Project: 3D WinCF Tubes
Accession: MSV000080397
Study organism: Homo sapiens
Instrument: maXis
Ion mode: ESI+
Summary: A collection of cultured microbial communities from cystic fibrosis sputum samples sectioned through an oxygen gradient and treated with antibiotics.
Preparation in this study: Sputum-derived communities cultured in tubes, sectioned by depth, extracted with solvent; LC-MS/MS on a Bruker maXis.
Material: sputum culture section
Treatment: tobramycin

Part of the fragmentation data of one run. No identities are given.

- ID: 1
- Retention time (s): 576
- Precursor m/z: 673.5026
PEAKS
m_z=673.502, int=100
m_z=671.483, int=10
m_z=335.218, int=7
m_z=561.410, int=6
m_z=195.156, int=6
m_z=563.397, int=6
m_z=336.216, int=6
m_z=671.602, int=6
m_z=331.191, int=5
m_z=152.109, int=5
m_z=87.041, int=5
m_z=375.280, int=5
m_z=385.303, int=5
m_z=228.128, int=5
m_z=403.239, int=4
m_z=583.514, int=4
m_z=617.522, int=4
m_z=417.887, int=4
m_z=110.073, int=4
m_z=565.381, int=4
m_z=652.075, int=4
m_z=133.100, int=4

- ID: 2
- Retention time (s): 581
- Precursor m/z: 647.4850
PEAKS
m_z=647.486, int=100
m_z=645.472, int=40
m_z=333.202, int=11
m_z=391.245, int=8
m_z=264.270, int=7
m_z=335.219, int=7
m_z=336.223, int=7
m_z=98.984, int=6
m_z=103.040, int=6
m_z=133.082, int=6
m_z=166.112, int=5
m_z=111.089, int=5
m_z=132.102, int=5
m_z=133.063, int=5
m_z=265.265, int=5
m_z=264.310, int=5
m_z=515.400, int=5
m_z=259.136, int=5
m_z=521.385, int=5
m_z=265.180, int=5
m_z=262.253, int=4
m_z=276.188, int=4

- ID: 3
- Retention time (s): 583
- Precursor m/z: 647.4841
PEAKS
m_z=647.483, int=100
m_z=645.466, int=52
m_z=264.267, int=19
m_z=392.242, int=14
m_z=335.217, int=14
m_z=283.279, int=12
m_z=265.274, int=12
m_z=333.201, int=10
m_z=335.248, int=9
m_z=336.219, int=9
m_z=642.954, int=9
m_z=645.565, int=8
m_z=254.231, int=7
m_z=184.889, int=7
m_z=275.195, int=7
m_z=291.261, int=7
m_z=339.032, int=7
m_z=644.599, int=6
m_z=282.278, int=6
m_z=176.148, int=6
m_z=333.310, int=6
m_z=389.227, int=6

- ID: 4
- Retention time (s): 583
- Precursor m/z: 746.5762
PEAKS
m_z=184.073, int=100
m_z=605.547, int=55
m_z=604.535, int=39
m_z=603.538, int=38
m_z=606.557, int=17
m_z=607.557, int=12
m_z=537.533, int=11
m_z=185.073, int=10
m_z=743.590, int=9
m_z=306.272, int=9
m_z=185.108, int=8
m_z=111.114, int=8
m_z=743.540, int=8
m_z=91.052, int=7
m_z=476.370, int=7
m_z=109.099, int=7
m_z=574.584, int=7
m_z=599.505, int=7
m_z=120.967, int=7
m_z=583.177, int=7
m_z=340.288, int=6
m_z=385.270, int=6

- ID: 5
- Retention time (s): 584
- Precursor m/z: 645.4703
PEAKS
m_z=645.469, int=100
m_z=507.395, int=14
m_z=264.263, int=13
m_z=335.220, int=12
m_z=389.223, int=12
m_z=643.532, int=11
m_z=334.207, int=10
m_z=508.399, int=10
m_z=313.271, int=9
m_z=118.091, int=9
m_z=155.101, int=8
m_z=216.135, int=8
m_z=337.233, int=8
m_z=171.125, int=8
m_z=88.049, int=8
m_z=629.342, int=7
m_z=235.079, int=7
m_z=351.248, int=7
m_z=468.377, int=7
m_z=599.330, int=7
m_z=140.069, int=7
m_z=333.206, int=7

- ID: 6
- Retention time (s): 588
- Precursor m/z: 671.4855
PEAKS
m_z=671.490, int=100
m_z=333.202, int=19
m_z=264.265, int=15
m_z=389.227, int=11
m_z=119.083, int=10
m_z=520.372, int=9
m_z=312.291, int=9
m_z=339.286, int=9
m_z=669.471, int=8
m_z=585.532, int=8
m_z=177.110, int=7
m_z=133.098, int=7
m_z=228.134, int=7
m_z=83.083, int=6
m_z=289.327, int=6
m_z=91.051, int=6
m_z=313.267, int=6
m_z=175.121, int=6
m_z=311.330, int=6
m_z=92.046, int=6
m_z=271.210, int=6
m_z=439.185, int=6

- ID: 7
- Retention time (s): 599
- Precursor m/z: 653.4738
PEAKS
m_z=653.472, int=100
m_z=264.265, int=30
m_z=252.262, int=21
m_z=651.522, int=19
m_z=359.176, int=18
m_z=148.018, int=17
m_z=119.085, int=15
m_z=200.159, int=15
m_z=278.115, int=14
m_z=198.977, int=14
m_z=317.206, int=14
m_z=463.354, int=14
m_z=213.168, int=13
m_z=307.254, int=13
m_z=324.163, int=13
m_z=337.271, int=13
m_z=131.035, int=13
m_z=184.069, int=13
m_z=261.217, int=13
m_z=317.243, int=13
m_z=408.349, int=13
m_z=522.379, int=13

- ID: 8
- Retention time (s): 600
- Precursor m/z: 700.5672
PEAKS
m_z=184.073, int=100
m_z=264.268, int=32
m_z=520.515, int=11
m_z=265.270, int=10
m_z=282.277, int=9
m_z=697.495, int=8
m_z=86.094, int=7
m_z=185.077, int=7
m_z=504.509, int=6
m_z=337.270, int=6
m_z=267.282, int=6
m_z=280.267, int=5
m_z=339.284, int=5
m_z=521.504, int=5
m_z=124.999, int=5
m_z=263.239, int=5
m_z=335.217, int=5
m_z=241.239, int=4
m_z=200.116, int=4
m_z=271.272, int=4
m_z=282.217, int=4
m_z=502.497, int=4

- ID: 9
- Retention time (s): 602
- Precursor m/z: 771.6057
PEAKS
m_z=184.072, int=100
m_z=771.607, int=81
m_z=627.527, int=29
m_z=185.076, int=20
m_z=641.510, int=18
m_z=768.570, int=18
m_z=629.544, int=18
m_z=769.591, int=17
m_z=467.365, int=15
m_z=628.532, int=14
m_z=195.002, int=14
m_z=516.385, int=13
m_z=416.741, int=12
m_z=493.382, int=12
m_z=106.074, int=12
m_z=395.191, int=12
m_z=634.572, int=12
m_z=125.147, int=11
m_z=344.263, int=11
m_z=83.084, int=11
m_z=231.245, int=11
m_z=495.393, int=11

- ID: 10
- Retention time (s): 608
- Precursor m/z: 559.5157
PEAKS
m_z=559.519, int=100
m_z=299.305, int=12
m_z=557.587, int=11
m_z=556.520, int=11
m_z=556.582, int=11
m_z=309.193, int=10
m_z=184.074, int=9
m_z=283.263, int=9
m_z=323.179, int=9
m_z=255.221, int=9
m_z=488.595, int=9
m_z=474.147, int=8
m_z=358.298, int=8
m_z=414.343, int=8
m_z=418.350, int=8
m_z=239.122, int=7
m_z=416.364, int=7
m_z=557.444, int=7
m_z=362.365, int=7
m_z=557.225, int=7
m_z=495.491, int=6
m_z=470.289, int=6

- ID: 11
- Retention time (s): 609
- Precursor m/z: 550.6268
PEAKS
m_z=550.633, int=100
m_z=264.261, int=21
m_z=164.122, int=14
m_z=259.110, int=14
m_z=404.473, int=14
m_z=310.225, int=14
m_z=200.105, int=13
m_z=407.874, int=13
m_z=505.502, int=13
m_z=252.264, int=13
m_z=158.070, int=12
m_z=310.313, int=12
m_z=237.214, int=12
m_z=364.214, int=12
m_z=311.350, int=12
m_z=409.377, int=11
m_z=161.093, int=11
m_z=283.289, int=11
m_z=229.098, int=11
m_z=299.082, int=11
m_z=207.039, int=10
m_z=396.374, int=10

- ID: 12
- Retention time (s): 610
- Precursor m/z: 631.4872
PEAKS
m_z=629.479, int=100
m_z=631.488, int=55
m_z=319.222, int=18
m_z=215.102, int=16
m_z=110.102, int=14
m_z=200.161, int=14
m_z=183.172, int=14
m_z=227.123, int=13
m_z=320.229, int=12
m_z=347.299, int=12
m_z=376.262, int=12
m_z=589.516, int=12
m_z=97.101, int=12
m_z=263.229, int=12
m_z=209.107, int=12
m_z=231.203, int=11
m_z=262.272, int=11
m_z=366.304, int=11
m_z=264.269, int=11
m_z=290.224, int=11
m_z=629.392, int=11
m_z=134.888, int=11

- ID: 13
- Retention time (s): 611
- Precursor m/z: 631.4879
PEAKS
m_z=629.473, int=100
m_z=631.483, int=34
m_z=628.446, int=18
m_z=628.495, int=18
m_z=219.191, int=17
m_z=570.938, int=17
m_z=101.058, int=16
m_z=402.361, int=15
m_z=351.248, int=14
m_z=425.307, int=14
m_z=284.284, int=14
m_z=320.229, int=14
m_z=264.274, int=14
m_z=263.119, int=14
m_z=529.192, int=14
m_z=125.958, int=13
m_z=262.254, int=13
m_z=628.660, int=13
m_z=449.433, int=13
m_z=177.110, int=12
m_z=439.372, int=12
m_z=455.242, int=12

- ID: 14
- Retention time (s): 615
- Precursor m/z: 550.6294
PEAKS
m_z=550.625, int=100
m_z=236.241, int=21
m_z=134.097, int=16
m_z=262.253, int=16
m_z=80.946, int=16
m_z=125.128, int=15
m_z=282.280, int=15
m_z=176.069, int=15
m_z=101.066, int=15
m_z=149.132, int=14
m_z=263.158, int=14
m_z=264.275, int=14
m_z=111.079, int=14
m_z=296.982, int=14
m_z=265.269, int=13
m_z=132.100, int=13
m_z=283.785, int=12
m_z=293.174, int=12
m_z=83.084, int=12
m_z=210.045, int=12
m_z=467.668, int=12
m_z=89.055, int=12

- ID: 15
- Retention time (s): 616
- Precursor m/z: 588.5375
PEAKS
m_z=588.540, int=100
m_z=421.233, int=21
m_z=151.005, int=18
m_z=549.437, int=17
m_z=540.985, int=16
m_z=545.354, int=16
m_z=345.001, int=15
m_z=320.860, int=14
m_z=432.349, int=14
m_z=191.142, int=14
m_z=243.209, int=14
m_z=586.565, int=14
m_z=251.131, int=13
m_z=295.277, int=13
m_z=545.414, int=13
m_z=547.426, int=13
m_z=137.130, int=13
m_z=232.201, int=13
m_z=584.607, int=13
m_z=281.289, int=13
m_z=278.266, int=12
m_z=292.303, int=12

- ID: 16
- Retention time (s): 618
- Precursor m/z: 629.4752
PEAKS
m_z=629.473, int=100
m_z=313.267, int=13
m_z=133.084, int=13
m_z=626.642, int=13
m_z=103.042, int=11
m_z=337.313, int=10
m_z=338.062, int=10
m_z=165.088, int=9
m_z=591.036, int=9
m_z=188.155, int=9
m_z=331.168, int=9
m_z=499.383, int=9
m_z=627.615, int=9
m_z=163.153, int=9
m_z=501.269, int=9
m_z=149.023, int=9
m_z=627.771, int=8
m_z=336.263, int=8
m_z=282.288, int=8
m_z=121.115, int=8
m_z=569.442, int=8
m_z=355.248, int=8

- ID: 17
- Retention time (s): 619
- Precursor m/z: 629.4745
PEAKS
m_z=629.475, int=100
m_z=319.226, int=7
m_z=375.257, int=5
m_z=550.977, int=5
m_z=175.132, int=4
m_z=459.097, int=4
m_z=109.099, int=4
m_z=179.137, int=4
m_z=335.276, int=4
m_z=626.668, int=4
m_z=176.064, int=4
m_z=275.198, int=4
m_z=295.886, int=4
m_z=600.216, int=4
m_z=101.068, int=4
m_z=135.114, int=4
m_z=487.678, int=4
m_z=251.242, int=3
m_z=264.265, int=3
m_z=373.247, int=3
m_z=495.271, int=3
m_z=336.274, int=3

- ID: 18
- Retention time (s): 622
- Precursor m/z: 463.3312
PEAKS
m_z=251.081, int=100
m_z=351.205, int=23
m_z=252.084, int=22
m_z=239.081, int=15
m_z=350.197, int=15
m_z=352.208, int=11
m_z=463.332, int=8
m_z=294.134, int=8
m_z=240.084, int=5
m_z=322.173, int=4
m_z=276.124, int=4
m_z=235.084, int=3
m_z=338.157, int=3
m_z=265.099, int=3
m_z=351.274, int=3
m_z=58.984, int=3
m_z=389.212, int=3
m_z=198.861, int=3
m_z=277.126, int=3
m_z=223.060, int=3
m_z=291.169, int=3
m_z=236.061, int=3

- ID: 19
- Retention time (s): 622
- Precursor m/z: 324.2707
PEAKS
m_z=324.272, int=100
m_z=112.018, int=18
m_z=99.014, int=17
m_z=256.859, int=9
m_z=240.048, int=9
m_z=266.240, int=8
m_z=210.129, int=8
m_z=100.017, int=8
m_z=169.809, int=8
m_z=128.051, int=7
m_z=219.768, int=7
m_z=101.007, int=7
m_z=168.080, int=6
m_z=170.076, int=6
m_z=227.126, int=6
m_z=217.095, int=5
m_z=264.100, int=5
m_z=225.108, int=4
m_z=267.116, int=4
m_z=140.048, int=4
m_z=160.073, int=3

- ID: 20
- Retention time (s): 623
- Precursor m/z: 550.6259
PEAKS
m_z=550.624, int=100
m_z=119.085, int=13
m_z=185.159, int=12
m_z=80.953, int=11
m_z=270.273, int=10
m_z=405.396, int=10
m_z=125.090, int=10
m_z=91.112, int=10
m_z=232.786, int=9
m_z=133.087, int=9
m_z=296.991, int=9
m_z=236.232, int=8
m_z=281.287, int=8
m_z=352.280, int=8
m_z=185.132, int=8
m_z=225.161, int=8
m_z=420.071, int=8
m_z=483.166, int=8
m_z=548.450, int=8
m_z=282.280, int=7
m_z=295.886, int=7
m_z=532.502, int=7

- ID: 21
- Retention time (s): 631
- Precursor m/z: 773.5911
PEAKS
m_z=184.071, int=100
m_z=771.599, int=60
m_z=773.594, int=30
m_z=164.005, int=24
m_z=771.681, int=22
m_z=433.309, int=20
m_z=505.220, int=19
m_z=726.499, int=19
m_z=79.050, int=19
m_z=185.151, int=18
m_z=131.033, int=18
m_z=577.530, int=18
m_z=141.080, int=18
m_z=414.302, int=18
m_z=605.555, int=17
m_z=311.168, int=17
m_z=628.522, int=17
m_z=471.367, int=16
m_z=195.103, int=16
m_z=338.080, int=15
m_z=660.491, int=15
m_z=238.256, int=15

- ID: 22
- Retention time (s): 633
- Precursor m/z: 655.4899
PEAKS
m_z=655.489, int=100
m_z=317.209, int=14
m_z=342.315, int=13
m_z=373.230, int=8
m_z=589.540, int=8
m_z=588.533, int=7
m_z=150.980, int=7
m_z=261.222, int=6
m_z=385.343, int=6
m_z=107.084, int=6
m_z=170.013, int=6
m_z=247.100, int=5
m_z=318.212, int=5
m_z=298.975, int=5
m_z=529.132, int=5
m_z=195.095, int=5
m_z=277.206, int=5
m_z=326.274, int=5
m_z=653.575, int=5
m_z=123.117, int=5
m_z=601.556, int=5
m_z=617.520, int=5

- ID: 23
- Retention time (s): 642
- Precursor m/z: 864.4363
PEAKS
m_z=864.441, int=100
m_z=429.256, int=42
m_z=119.083, int=32
m_z=427.255, int=24
m_z=576.294, int=19
m_z=146.046, int=15
m_z=101.082, int=14
m_z=175.135, int=13
m_z=539.318, int=13
m_z=348.147, int=12
m_z=776.810, int=12
m_z=125.005, int=12
m_z=145.053, int=12
m_z=197.007, int=12
m_z=177.094, int=12
m_z=808.579, int=12
m_z=844.450, int=12
m_z=666.469, int=11
m_z=265.274, int=11
m_z=642.516, int=11
m_z=659.613, int=11
m_z=624.301, int=11

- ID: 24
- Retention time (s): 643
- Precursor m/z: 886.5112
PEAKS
m_z=119.083, int=100
m_z=427.254, int=47
m_z=428.249, int=36
m_z=104.108, int=20
m_z=181.102, int=20
m_z=574.310, int=20
m_z=133.076, int=18
m_z=218.926, int=17
m_z=884.678, int=16
m_z=828.557, int=16
m_z=538.128, int=15
m_z=555.290, int=15
m_z=619.512, int=15
m_z=295.073, int=14
m_z=229.131, int=13
m_z=625.508, int=13
m_z=290.071, int=13
m_z=430.277, int=13
m_z=368.964, int=13
m_z=295.124, int=13
m_z=387.179, int=13
m_z=637.612, int=13

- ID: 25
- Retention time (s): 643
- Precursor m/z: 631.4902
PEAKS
m_z=631.486, int=100
m_z=629.481, int=27
m_z=313.271, int=14
m_z=629.374, int=12
m_z=321.244, int=11
m_z=463.725, int=11
m_z=303.667, int=11
m_z=267.116, int=10
m_z=367.274, int=10
m_z=351.240, int=9
m_z=203.122, int=9
m_z=577.523, int=9
m_z=285.240, int=9
m_z=232.220, int=8
m_z=613.520, int=8
m_z=90.971, int=8
m_z=263.251, int=8
m_z=337.277, int=8
m_z=252.728, int=8
m_z=377.292, int=8
m_z=169.120, int=8
m_z=268.299, int=8

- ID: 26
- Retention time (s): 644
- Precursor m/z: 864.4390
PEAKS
m_z=864.441, int=100
m_z=429.247, int=25
m_z=428.254, int=19
m_z=119.083, int=18
m_z=782.559, int=18
m_z=794.534, int=17
m_z=726.553, int=16
m_z=113.006, int=16
m_z=808.597, int=15
m_z=137.104, int=13
m_z=208.000, int=13
m_z=541.277, int=12
m_z=806.643, int=12
m_z=184.068, int=12
m_z=135.075, int=12
m_z=185.073, int=12
m_z=862.394, int=12
m_z=120.082, int=11
m_z=248.997, int=11
m_z=861.443, int=11
m_z=519.356, int=11
m_z=175.089, int=11

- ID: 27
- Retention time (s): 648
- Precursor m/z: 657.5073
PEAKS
m_z=657.509, int=100
m_z=557.055, int=12
m_z=291.200, int=11
m_z=211.211, int=11
m_z=655.492, int=11
m_z=403.966, int=11
m_z=157.119, int=11
m_z=285.996, int=11
m_z=337.299, int=11
m_z=177.113, int=10
m_z=454.365, int=10
m_z=654.613, int=10
m_z=415.295, int=10
m_z=592.063, int=10
m_z=133.089, int=9
m_z=246.233, int=9
m_z=284.000, int=9
m_z=323.344, int=9
m_z=340.291, int=9
m_z=341.287, int=9
m_z=341.313, int=9
m_z=361.345, int=9

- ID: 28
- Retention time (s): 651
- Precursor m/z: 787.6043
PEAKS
m_z=184.073, int=100
m_z=787.603, int=18
m_z=185.077, int=13
m_z=785.601, int=12
m_z=164.005, int=9
m_z=709.366, int=7
m_z=455.370, int=7
m_z=600.500, int=7
m_z=124.999, int=6
m_z=146.980, int=6
m_z=99.089, int=6
m_z=185.989, int=6
m_z=783.590, int=6
m_z=605.537, int=6
m_z=725.483, int=5
m_z=178.877, int=5
m_z=627.552, int=5
m_z=124.086, int=5
m_z=242.844, int=5
m_z=279.243, int=5
m_z=87.043, int=5
m_z=783.641, int=5

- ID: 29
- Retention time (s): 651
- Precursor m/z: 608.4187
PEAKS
m_z=608.418, int=100
m_z=282.318, int=26
m_z=606.456, int=20
m_z=313.276, int=18
m_z=591.500, int=15
m_z=565.296, int=14
m_z=247.172, int=13
m_z=251.235, int=13
m_z=159.089, int=12
m_z=397.115, int=12
m_z=481.286, int=12
m_z=200.129, int=12
m_z=539.513, int=11
m_z=280.230, int=11
m_z=283.313, int=11
m_z=346.022, int=11
m_z=242.278, int=11
m_z=157.114, int=10
m_z=606.540, int=10
m_z=520.574, int=10
m_z=153.123, int=10
m_z=377.181, int=10

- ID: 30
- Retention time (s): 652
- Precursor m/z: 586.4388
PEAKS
m_z=475.316, int=100
m_z=474.314, int=99
m_z=530.378, int=57
m_z=584.611, int=37
m_z=282.160, int=28
m_z=531.393, int=27
m_z=418.251, int=25
m_z=363.214, int=24
m_z=586.436, int=22
m_z=324.202, int=20
m_z=129.052, int=20
m_z=190.017, int=20
m_z=319.172, int=19
m_z=135.013, int=19
m_z=293.239, int=19
m_z=216.926, int=18
m_z=365.304, int=18
m_z=533.385, int=18
m_z=525.290, int=17
m_z=212.238, int=17
m_z=206.928, int=17
m_z=532.386, int=17

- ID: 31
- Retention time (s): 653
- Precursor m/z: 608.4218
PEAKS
m_z=608.420, int=100
m_z=313.270, int=12
m_z=283.260, int=9
m_z=176.066, int=8
m_z=282.311, int=8
m_z=310.329, int=7
m_z=289.250, int=5
m_z=283.314, int=5
m_z=279.227, int=5
m_z=109.104, int=5
m_z=190.020, int=5
m_z=606.483, int=5
m_z=121.099, int=5
m_z=335.339, int=4
m_z=521.598, int=4
m_z=97.101, int=4
m_z=604.716, int=4
m_z=236.117, int=4
m_z=428.129, int=4
m_z=540.590, int=4
m_z=99.091, int=4
m_z=353.275, int=4

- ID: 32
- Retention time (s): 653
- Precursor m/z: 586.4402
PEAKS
m_z=474.314, int=100
m_z=418.252, int=32
m_z=530.373, int=30
m_z=475.316, int=27
m_z=362.188, int=23
m_z=419.251, int=20
m_z=531.382, int=13
m_z=586.442, int=12
m_z=476.312, int=10
m_z=420.252, int=8
m_z=584.610, int=8
m_z=516.575, int=7
m_z=259.172, int=7
m_z=325.030, int=7
m_z=334.680, int=7
m_z=190.163, int=7
m_z=474.992, int=6
m_z=306.143, int=6
m_z=260.951, int=6
m_z=342.214, int=6
m_z=467.085, int=6
m_z=107.965, int=6

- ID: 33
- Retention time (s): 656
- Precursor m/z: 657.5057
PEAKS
m_z=657.507, int=100
m_z=375.253, int=11
m_z=339.295, int=9
m_z=320.221, int=7
m_z=337.276, int=6
m_z=319.227, int=5
m_z=157.111, int=5
m_z=356.329, int=5
m_z=520.354, int=5
m_z=211.147, int=5
m_z=156.109, int=4
m_z=410.242, int=4
m_z=275.198, int=4
m_z=92.053, int=4
m_z=340.295, int=4
m_z=297.242, int=4
m_z=363.289, int=4
m_z=173.125, int=4
m_z=479.926, int=4
m_z=99.077, int=4
m_z=585.291, int=4
m_z=179.145, int=4

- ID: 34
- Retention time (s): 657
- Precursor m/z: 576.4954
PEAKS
m_z=576.495, int=100
m_z=531.492, int=9
m_z=573.348, int=7
m_z=574.402, int=7
m_z=132.100, int=7
m_z=573.394, int=6
m_z=574.479, int=6
m_z=109.099, int=5
m_z=270.241, int=5
m_z=211.153, int=5
m_z=573.482, int=5
m_z=185.130, int=5
m_z=257.092, int=5
m_z=124.091, int=5
m_z=458.480, int=5
m_z=560.556, int=5
m_z=87.039, int=5
m_z=559.977, int=4
m_z=320.220, int=4
m_z=139.106, int=4
m_z=82.071, int=4
m_z=93.070, int=4

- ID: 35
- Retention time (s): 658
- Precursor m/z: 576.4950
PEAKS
m_z=576.495, int=100
m_z=443.712, int=13
m_z=281.700, int=11
m_z=534.391, int=11
m_z=193.201, int=10
m_z=573.588, int=10
m_z=574.482, int=10
m_z=573.459, int=9
m_z=433.343, int=8
m_z=482.455, int=8
m_z=560.500, int=8
m_z=223.100, int=7
m_z=531.243, int=7
m_z=463.315, int=7
m_z=573.393, int=7
m_z=357.159, int=7
m_z=532.302, int=7
m_z=161.134, int=7
m_z=542.555, int=6
m_z=548.363, int=6
m_z=307.299, int=6
m_z=372.286, int=5

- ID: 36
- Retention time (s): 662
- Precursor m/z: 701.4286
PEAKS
m_z=184.073, int=100
m_z=645.370, int=75
m_z=646.369, int=60
m_z=333.208, int=22
m_z=625.390, int=15
m_z=280.154, int=13
m_z=568.315, int=12
m_z=148.115, int=11
m_z=339.283, int=10
m_z=622.981, int=10
m_z=336.260, int=10
m_z=456.206, int=10
m_z=605.532, int=10
m_z=223.058, int=9
m_z=647.375, int=9
m_z=495.434, int=9
m_z=340.294, int=9
m_z=699.895, int=9
m_z=133.089, int=9
m_z=304.275, int=9
m_z=512.251, int=9
m_z=172.117, int=9

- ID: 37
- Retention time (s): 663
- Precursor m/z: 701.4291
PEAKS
m_z=645.368, int=100
m_z=184.072, int=55
m_z=646.374, int=41
m_z=185.078, int=11
m_z=647.377, int=11
m_z=335.224, int=11
m_z=184.107, int=9
m_z=86.094, int=7
m_z=195.040, int=7
m_z=648.360, int=7
m_z=265.216, int=7
m_z=333.203, int=7
m_z=178.114, int=7
m_z=340.295, int=7
m_z=177.155, int=7
m_z=440.206, int=7
m_z=632.487, int=6
m_z=339.289, int=6
m_z=647.454, int=6
m_z=148.972, int=6
m_z=369.350, int=6
m_z=644.463, int=6

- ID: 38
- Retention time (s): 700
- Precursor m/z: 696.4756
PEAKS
m_z=560.499, int=100
m_z=561.504, int=38
m_z=562.510, int=10
m_z=175.134, int=8
m_z=221.221, int=8
m_z=694.633, int=8
m_z=532.577, int=7
m_z=121.098, int=7
m_z=527.210, int=7
m_z=184.071, int=7
m_z=605.536, int=7
m_z=397.356, int=6
m_z=514.453, int=6
m_z=562.365, int=6
m_z=190.020, int=6
m_z=562.841, int=6
m_z=196.115, int=6
m_z=215.152, int=6
m_z=314.124, int=6
m_z=560.612, int=6
m_z=265.284, int=6
m_z=662.538, int=6

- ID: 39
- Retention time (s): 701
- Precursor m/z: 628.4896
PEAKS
m_z=560.501, int=100
m_z=561.506, int=41
m_z=562.506, int=10
m_z=313.273, int=6
m_z=181.010, int=3
m_z=346.981, int=3
m_z=167.056, int=3
m_z=283.270, int=3
m_z=336.311, int=3
m_z=560.612, int=3
m_z=392.030, int=3
m_z=559.663, int=3
m_z=545.593, int=3
m_z=103.076, int=3
m_z=530.799, int=3
m_z=90.977, int=2
m_z=575.519, int=2
m_z=594.111, int=2
m_z=123.112, int=2
m_z=319.233, int=2
m_z=161.126, int=2
m_z=266.192, int=2

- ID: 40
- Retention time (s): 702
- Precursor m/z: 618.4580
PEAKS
m_z=560.501, int=100
m_z=561.504, int=33
m_z=616.590, int=27
m_z=80.947, int=14
m_z=133.089, int=13
m_z=615.400, int=13
m_z=615.562, int=12
m_z=200.061, int=12
m_z=214.890, int=10
m_z=242.287, int=10
m_z=93.060, int=10
m_z=347.881, int=10
m_z=561.557, int=10
m_z=296.270, int=10
m_z=508.688, int=10
m_z=616.500, int=9
m_z=562.515, int=9
m_z=573.351, int=9
m_z=563.521, int=9
m_z=445.263, int=8
m_z=462.272, int=8
m_z=490.281, int=8

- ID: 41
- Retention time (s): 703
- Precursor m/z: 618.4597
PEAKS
m_z=560.501, int=100
m_z=561.504, int=29
m_z=616.584, int=20
m_z=80.947, int=15
m_z=550.470, int=11
m_z=233.024, int=10
m_z=297.030, int=9
m_z=316.030, int=8
m_z=615.581, int=8
m_z=615.213, int=8
m_z=252.268, int=8
m_z=81.068, int=7
m_z=560.615, int=7
m_z=585.398, int=7
m_z=560.570, int=6
m_z=269.249, int=6
m_z=561.376, int=6
m_z=562.506, int=6
m_z=616.643, int=6
m_z=179.130, int=6
m_z=281.737, int=6
m_z=616.446, int=6

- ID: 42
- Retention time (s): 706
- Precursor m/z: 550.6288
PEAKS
m_z=550.628, int=100
m_z=137.098, int=14
m_z=132.958, int=14
m_z=173.094, int=14
m_z=133.100, int=13
m_z=296.294, int=13
m_z=326.304, int=13
m_z=176.067, int=13
m_z=242.941, int=12
m_z=299.302, int=12
m_z=199.794, int=12
m_z=240.120, int=12
m_z=547.415, int=11
m_z=194.125, int=10
m_z=264.275, int=10
m_z=296.260, int=9
m_z=309.310, int=9
m_z=328.887, int=9
m_z=355.216, int=9
m_z=548.653, int=9
m_z=295.203, int=9
m_z=97.107, int=9

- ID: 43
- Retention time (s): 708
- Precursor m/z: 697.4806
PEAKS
m_z=560.500, int=100
m_z=561.511, int=69
m_z=695.631, int=26
m_z=694.634, int=20
m_z=562.506, int=14
m_z=560.336, int=13
m_z=213.113, int=12
m_z=173.149, int=12
m_z=561.198, int=12
m_z=233.234, int=11
m_z=632.491, int=11
m_z=639.544, int=10
m_z=120.967, int=10
m_z=311.296, int=10
m_z=339.282, int=10
m_z=643.517, int=10
m_z=369.370, int=10
m_z=331.199, int=9
m_z=146.978, int=9
m_z=329.172, int=9
m_z=487.877, int=9
m_z=676.644, int=9

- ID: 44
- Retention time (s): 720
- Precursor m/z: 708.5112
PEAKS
m_z=551.327, int=100
m_z=663.453, int=84
m_z=495.263, int=69
m_z=607.389, int=59
m_z=608.397, int=50
m_z=184.072, int=45
m_z=609.394, int=25
m_z=552.327, int=20
m_z=496.270, int=20
m_z=664.455, int=19
m_z=591.524, int=16
m_z=184.131, int=15
m_z=270.127, int=15
m_z=185.075, int=14
m_z=439.207, int=14
m_z=132.095, int=14
m_z=277.223, int=13
m_z=178.898, int=13
m_z=335.215, int=13
m_z=184.098, int=12
m_z=186.076, int=12
m_z=299.082, int=12

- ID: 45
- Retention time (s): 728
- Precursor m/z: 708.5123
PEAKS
m_z=607.390, int=100
m_z=551.329, int=87
m_z=663.450, int=80
m_z=495.265, int=54
m_z=664.455, int=47
m_z=552.332, int=39
m_z=608.393, int=31
m_z=496.272, int=20
m_z=439.206, int=12
m_z=609.398, int=9
m_z=497.270, int=9
m_z=665.463, int=8
m_z=607.463, int=8
m_z=184.074, int=7
m_z=440.209, int=7
m_z=591.492, int=6
m_z=510.553, int=6
m_z=553.334, int=5
m_z=551.409, int=5
m_z=608.464, int=5
m_z=577.026, int=5
m_z=592.509, int=4

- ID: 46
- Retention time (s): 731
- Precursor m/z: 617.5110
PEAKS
m_z=615.582, int=100
m_z=614.609, int=21
m_z=284.271, int=16
m_z=183.065, int=14
m_z=210.043, int=13
m_z=529.271, int=13
m_z=545.301, int=13
m_z=105.070, int=13
m_z=350.363, int=13
m_z=137.002, int=12
m_z=179.175, int=12
m_z=469.446, int=12
m_z=561.324, int=11
m_z=310.916, int=11
m_z=118.968, int=10
m_z=579.531, int=9
m_z=358.724, int=9
m_z=361.262, int=9
m_z=556.400, int=9
m_z=407.771, int=9
m_z=583.673, int=9
m_z=198.954, int=8

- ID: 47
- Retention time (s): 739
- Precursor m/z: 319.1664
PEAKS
m_z=319.164, int=100
m_z=213.111, int=25
m_z=237.115, int=19
m_z=238.117, int=17
m_z=218.129, int=14
m_z=184.889, int=13
m_z=292.154, int=13
m_z=220.140, int=13
m_z=174.102, int=12
m_z=201.119, int=11
m_z=263.109, int=11
m_z=124.071, int=11
m_z=107.060, int=11
m_z=179.081, int=11
m_z=174.107, int=10
m_z=261.116, int=10
m_z=214.095, int=10
m_z=239.110, int=10
m_z=124.087, int=10
m_z=184.080, int=10
m_z=259.120, int=9
m_z=150.071, int=9
